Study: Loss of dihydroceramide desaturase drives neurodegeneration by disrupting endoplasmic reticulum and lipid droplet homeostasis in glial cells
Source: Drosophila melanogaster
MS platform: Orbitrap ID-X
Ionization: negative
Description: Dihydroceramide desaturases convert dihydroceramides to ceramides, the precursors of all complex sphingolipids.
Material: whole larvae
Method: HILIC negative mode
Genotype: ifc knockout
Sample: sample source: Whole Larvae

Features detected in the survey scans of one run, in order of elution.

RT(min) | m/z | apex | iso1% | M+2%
14.63 | 74.025 | 2.7e4 | 3 | -
14.64 | 196.939 | 3.5e4 | - | -
14.64 | 103.040 | 2.8e4 | - | -
14.64 | 91.030 | 2.7e4 | - | -
14.64 | 116.035 | 1.5e4 | - | -
14.65 | 135.045 | 3.3e4 | - | -
14.65 | 141.021 | 1.7e4 | - | -
14.67 | 135.045 | 3.2e4 | - | -
14.67 | 100.986 | 3.0e4 | - | -
14.68 | 91.022 | 1.5e5 | - | -
14.71 | 119.025 | 2.0e4 | - | -
14.71 | 82.030 | 2.0e4 | - | -
14.74 | 141.021 | 1.8e4 | - | -
14.76 | 94.981 | 1.9e5 | - | -
14.77 | 157.052 | 1.5e4 | - | -
14.78 | 128.035 | 8.8e4 | - | -
14.79 | 82.030 | 2.1e4 | - | -
14.81 | 91.022 | 1.4e5 | - | -
14.81 | 88.041 | 7.9e4 | - | -
14.81 | 135.045 | 3.3e4 | - | -
14.84 | 135.045 | 3.6e4 | - | -
14.84 | 74.025 | 2.9e4 | - | -
14.84 | 103.040 | 2.8e4 | - | -
14.86 | 94.981 | 1.9e5 | - | -
14.87 | 178.051 | 9.2e4 | - | -
14.87 | 114.056 | 3.6e4 | - | -
14.87 | 119.025 | 2.4e4 | - | -
14.87 | 82.030 | 2.0e4 | - | -
14.87 | 101.024 | 1.9e4 | - | -
14.88 | 91.022 | 1.4e5 | - | -
14.88 | 113.036 | 2.4e4 | - | -
14.94 | 74.025 | 2.7e4 | - | -
14.95 | 82.030 | 1.9e4 | - | -
14.95 | 96.960 | 1.4e4 | - | -
14.96 | 94.981 | 1.9e5 | - | -
14.96 | 178.051 | 8.8e4 | - | -
14.96 | 135.045 | 3.4e4 | - | -
14.96 | 196.939 | 3.2e4 | - | -
14.96 | 90.971 | 1.2e4 | - | -
15.02 | 91.022 | 1.4e5 | - | -
15.02 | 135.045 | 3.4e4 | - | -
15.02 | 90.010 | 2.3e4 | - | -
15.02 | 141.021 | 2.0e4 | - | -
15.05 | 76.970 | 1.3e4 | - | -
15.07 | 93.010 | 1.9e5 | - | -
15.09 | 135.045 | 3.7e4 | - | -
15.09 | 103.040 | 2.4e4 | - | -
15.09 | 90.010 | 2.2e4 | - | -
15.10 | 178.051 | 8.8e4 | - | -
15.10 | 196.939 | 3.1e4 | - | -
15.10 | 91.030 | 2.8e4 | - | -
15.10 | 123.902 | 2.0e4 | - | -
15.10 | 166.054 | 1.2e4 | - | -
15.15 | 94.981 | 1.9e5 | - | -
15.15 | 74.025 | 2.9e4 | - | -
15.15 | 103.040 | 2.8e4 | - | -
15.15 | 119.025 | 2.3e4 | - | -
15.18 | 141.021 | 1.7e4 | - | -
15.18 | 76.970 | 1.3e4 | - | -
15.19 | 157.052 | 1.6e4 | - | -
15.20 | 94.981 | 1.9e5 | - | -
15.21 | 91.022 | 1.5e5 | - | -
15.22 | 74.025 | 2.9e4 | - | -
15.23 | 91.030 | 2.8e4 | - | -
15.25 | 141.021 | 1.7e4 | - | -
15.26 | 94.981 | 1.9e5 | - | -
15.26 | 135.045 | 3.3e4 | - | -
15.27 | 116.035 | 1.6e4 | 5 | -
15.28 | 87.009 | 1.4e4 | - | -
15.30 | 90.010 | 2.3e4 | - | -
15.31 | 91.022 | 1.5e5 | - | -
15.31 | 103.040 | 2.7e4 | - | -
15.31 | 101.024 | 2.2e4 | - | -
15.31 | 87.009 | 1.7e4 | - | -
15.31 | 157.052 | 1.6e4 | - | -
15.32 | 135.045 | 3.5e4 | - | -
15.32 | 134.047 | 1.8e4 | - | -
15.35 | 119.025 | 2.4e4 | - | -
15.36 | 82.030 | 2.2e4 | 5 | -
15.37 | 96.960 | 1.5e4 | - | -
15.39 | 91.022 | 1.5e5 | - | -
15.39 | 74.025 | 2.9e4 | - | -
15.39 | 91.030 | 2.7e4 | - | -
15.39 | 103.040 | 2.7e4 | - | -
15.41 | 101.024 | 2.0e4 | - | -
15.43 | 91.022 | 1.4e5 | - | -
15.44 | 90.010 | 2.5e4 | - | -
15.44 | 119.025 | 2.3e4 | - | -
15.44 | 141.021 | 2.0e4 | - | -
15.45 | 178.051 | 8.9e4 | - | -
15.45 | 134.047 | 1.9e4 | - | -
15.45 | 87.009 | 1.6e4 | - | -
15.48 | 135.045 | 3.3e4 | - | -
15.48 | 101.024 | 2.0e4 | - | -
15.49 | 74.025 | 3.0e4 | - | -
15.51 | 82.030 | 2.1e4 | - | -
15.53 | 99.020 | 6.7e4 | - | -
15.53 | 114.056 | 3.4e4 | - | -
15.53 | 87.009 | 1.8e4 | - | -
15.53 | 90.971 | 1.3e4 | - | -
